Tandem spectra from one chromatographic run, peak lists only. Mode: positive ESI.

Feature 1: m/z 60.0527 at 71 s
55.6414 1
56.9650 1
60.0527 100

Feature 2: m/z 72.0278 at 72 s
51.0165 3
51.5148 5
53.0389 3
55.0545 96
56.0497 4
57.0576 32
58.9980 4
59.5213 12
59.9988 10
60.0216 48
60.5201 100
60.9578 11
60.9955 19
61.0216 2
63.0227 1
66.9430 1
68.5265 7
69.0268 38
69.5252 57
70.0654 1
72.0278 66

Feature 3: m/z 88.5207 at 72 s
56.9650 100
60.9579 88
61.0398 5
68.0077 6
70.0651 24
70.9796 18
75.9447 23
77.0127 26
86.0178 22

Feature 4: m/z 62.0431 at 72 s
50.5160 6
56.9651 2
58.9980 25
59.5213 100
59.9988 2
60.0215 5
62.0432 29

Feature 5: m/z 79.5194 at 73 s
53.0025 2
56.9650 100
58.5047 5
58.9610 1
59.5213 4
67.5099 26
68.0116 1
68.5264 2
71.0291 8
74.9752 2
76.5151 24
77.0126 3

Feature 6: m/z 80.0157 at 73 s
51.0232 1
53.0025 16
53.0389 5
56.9650 78
58.9611 11
58.9980 11
59.0066 2
59.9611 3
60.0217 5
61.0399 3
68.0077 6
68.0117 5
69.0238 3
69.0271 3
71.0291 100
73.9531 2
77.0082 10
77.0128 15
77.0169 5
78.0292 2

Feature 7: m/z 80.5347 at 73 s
53.0026 20
53.0389 77
56.9651 14
58.9611 11
58.9981 12
59.9611 6
59.9988 3
60.0217 14
60.9579 84
60.9956 4
65.0388 3
66.0466 3
69.0238 9
69.0269 8
71.0291 100
72.0279 23
77.0083 13
78.0093 3
78.0135 3
78.9681 2
78.9971 4
79.0058 3

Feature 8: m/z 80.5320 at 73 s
51.0232 3
53.0025 23
53.0389 86
55.0181 3
55.0544 2
56.9650 17
58.9610 15
58.9980 15
59.9611 6
59.9986 4
60.0217 14
60.9579 85
60.9954 2
61.0397 5
62.0238 3
65.0387 4
66.0465 2
69.0237 8
69.0272 6
71.0291 100
72.0279 27
77.0083 16
78.0092 3
78.0288 2
79.0059 4

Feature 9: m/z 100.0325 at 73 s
56.9651 4
58.9980 100
77.0083 67
82.0137 90
95.0188 14

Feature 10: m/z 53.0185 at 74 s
50.0154 38
51.0232 100

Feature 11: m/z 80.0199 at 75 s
53.0025 11
53.0389 6
56.0021 2
56.9650 100
58.9610 11
58.9980 12
59.9611 3
60.0216 4
61.0398 3
62.0238 3
68.0079 4
68.0115 4
69.0239 4
69.0272 3
71.0291 89
73.0495 1
77.0082 8
77.0128 16
77.0169 7

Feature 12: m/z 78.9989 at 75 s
56.9650 100
58.5048 5
67.5099 25
76.5151 30
77.0130 2
78.9967 2

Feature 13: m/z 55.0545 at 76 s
53.0025 18
53.0389 36
55.0545 100

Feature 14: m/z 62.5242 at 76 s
50.5160 5
58.9980 20
59.5213 100
59.9987 4
60.0216 17
60.5201 8
60.9578 1
60.9955 2

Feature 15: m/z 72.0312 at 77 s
50.5161 2
51.0164 2
51.5147 6
55.0545 26
57.0575 8
58.9980 5
59.5213 15
59.9988 15
60.0216 53
60.5201 100
60.9579 17
60.9955 20
61.0216 1
63.0226 2
68.5264 9
69.0268 30
69.5252 60
72.0278 72

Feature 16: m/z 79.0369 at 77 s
56.9650 100
58.5048 5
64.4990 1
67.5099 24
74.2182 1
76.5151 32
77.0171 1

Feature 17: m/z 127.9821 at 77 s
58.9977 2
68.9821 33
82.0136 34
86.9926 59
100.0242 100
105.0031 83
110.0085 15
118.0347 39
123.0137 16

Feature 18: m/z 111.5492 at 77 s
56.9650 2
60.9953 1
68.9822 1
69.9828 6
70.9418 3
70.9796 17
83.0142 4
84.0112 10
86.9926 3
87.9932 17
88.9521 1
88.9901 42
100.0243 3
101.0249 20
102.0218 54
105.0032 8
106.0039 44
107.0007 100

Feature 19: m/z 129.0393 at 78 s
55.9346 5
56.9651 2
59.9985 2
68.9822 6
69.9828 21
78.0089 1
82.0137 2
83.0142 21
84.0806 1
86.9926 13
87.9932 52
100.0242 10
101.0251 100
105.0032 26
106.0039 98
111.0094 11
118.0347 5
118.9671 1
119.0358 45
123.0138 5
124.0145 24

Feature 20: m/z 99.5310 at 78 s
56.9650 15
57.9350 3
58.9606 2
58.9980 85
69.0335 3
77.0082 41
82.0136 100
95.0188 8

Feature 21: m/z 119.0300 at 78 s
56.9645 2
58.9323 2
58.9974 4
59.9298 24
59.9401 15
59.9987 7
72.9367 2
73.0277 1
75.9352 1
77.0083 4
77.9404 1
77.9507 1
78.0090 9
83.0142 11
90.9472 3
91.0541 11
93.9457 1
95.0186 2
95.9511 1
96.0193 3
100.9563 1
101.0250 100
115.9540 2
119.0297 31

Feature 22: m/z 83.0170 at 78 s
55.0546 3
58.9980 8
59.9988 9
60.0219 13
64.0470 3
69.0270 4
71.0291 100
72.0278 14
77.0085 5
78.0089 4
80.0342 63
81.0332 13

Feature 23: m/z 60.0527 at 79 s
54.0060 1
56.9651 2
60.0527 100

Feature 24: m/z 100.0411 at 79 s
58.9980 96
77.0082 55
82.0137 100
95.0188 11

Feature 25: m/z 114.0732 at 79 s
72.0443 1
72.0808 4
72.9371 100
73.0468 5
86.0599 1
86.0711 5
90.9476 66
91.0572 18
104.0818 1
108.9582 17

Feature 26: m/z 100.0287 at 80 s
58.9980 94
77.0083 52
82.0136 100
95.0189 9

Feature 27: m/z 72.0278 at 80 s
51.0164 6
51.5148 4
55.0545 57
57.0576 20
58.9980 7
59.5213 20
59.9989 12
60.0216 64
60.5201 100
60.9578 17
60.9955 22
63.0225 2
66.3388 2
68.5265 10
69.0269 37
69.5252 69
72.0278 80

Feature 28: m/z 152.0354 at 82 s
87.9933 10
92.0835 7
100.0241 9
101.0253 26
106.0043 20
106.0733 6
107.9598 12
110.0599 84
111.0098 12
119.0356 26
124.0146 9
128.0194 15
129.0202 100
130.8765 7
147.0312 35

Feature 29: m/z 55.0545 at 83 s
50.2952 1
53.0025 15
53.0389 35
55.0545 100

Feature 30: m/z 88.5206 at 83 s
56.9650 87
60.9578 100
75.9448 27
77.0126 14
86.0180 12

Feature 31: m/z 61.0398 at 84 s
56.9650 2
61.0398 100

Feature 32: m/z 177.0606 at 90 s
62.9819 5
74.0969 1
88.9970 1
90.9765 3
92.0778 1
92.0826 1
117.0037 1
117.9873 3
141.9873 2
159.0137 12
159.9978 32
177.0607 100

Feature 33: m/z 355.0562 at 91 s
62.9819 1
80.9476 1
82.9447 26
90.9765 27
150.9325 1
158.9638 13
159.0501 7
177.0606 2
218.9191 6
219.0824 100
226.9506 3

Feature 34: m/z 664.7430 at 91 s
80.9477 27
82.9447 10
90.9763 24
96.9217 2
120.0028 2
148.9346 2
158.9636 13
191.0402 6
196.8656 2
198.8618 7
200.0402 3
206.8936 20
207.0133 2
208.8903 17
216.9222 100
218.9192 32
219.0820 5
226.9510 33
232.8962 3
256.8196 5
264.8521 9
266.8488 23
274.8803 8
276.8776 7
284.9091 2
324.8072 4
332.8384 5
334.8363 11
342.8683 7
344.8657 8
392.7939 13
400.8257 6
402.8231 15
410.8561 5
412.8529 3
460.7801 3

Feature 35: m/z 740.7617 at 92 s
80.9478 22
82.9448 6
87.9245 4
90.9764 17
92.0797 5
96.9217 6
98.9186 6
120.0032 9
134.0189 18
150.0135 5
158.9641 10
164.0296 6
177.0248 7
191.0399 100
192.0442 5
200.0407 13
206.8939 10
207.0146 7
216.9224 73
218.9190 4
219.0822 13
226.9513 35
232.8953 9
234.1383 4
234.8934 5
264.8529 7
274.8808 9
316.9826 5
342.8671 14
352.8951 8
400.8265 17
410.8550 18
420.8802 6
456.1021 4
461.8076 4
536.1937 5

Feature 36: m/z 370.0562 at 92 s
80.9478 9
92.0815 5
134.0187 90
138.9072 6
191.0401 100
192.0433 41
205.9771 4
302.0661 7
335.2610 5
338.7203 5

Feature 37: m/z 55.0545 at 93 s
51.0233 2
53.0025 17
53.0389 36
55.0545 100

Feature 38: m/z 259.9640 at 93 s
104.1068 100
105.1103 15
134.0183 19
140.0316 44
143.0320 56
167.9794 21
180.0634 13
198.0744 16
198.9742 32
200.0409 20
224.0521 22
242.0629 38

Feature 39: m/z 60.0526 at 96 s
54.0058 2
60.0527 100

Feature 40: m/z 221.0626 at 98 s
104.1068 51
178.0639 2
203.0523 100
221.0628 14

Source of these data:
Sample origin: Homo sapiens
Preparation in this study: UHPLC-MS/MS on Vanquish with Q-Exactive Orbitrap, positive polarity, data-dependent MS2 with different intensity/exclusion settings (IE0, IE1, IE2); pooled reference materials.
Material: plasma (reference material SRM 1950)
Method: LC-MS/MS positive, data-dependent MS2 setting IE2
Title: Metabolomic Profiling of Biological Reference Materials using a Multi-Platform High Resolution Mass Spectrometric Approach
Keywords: Metabolomics, Biofluid
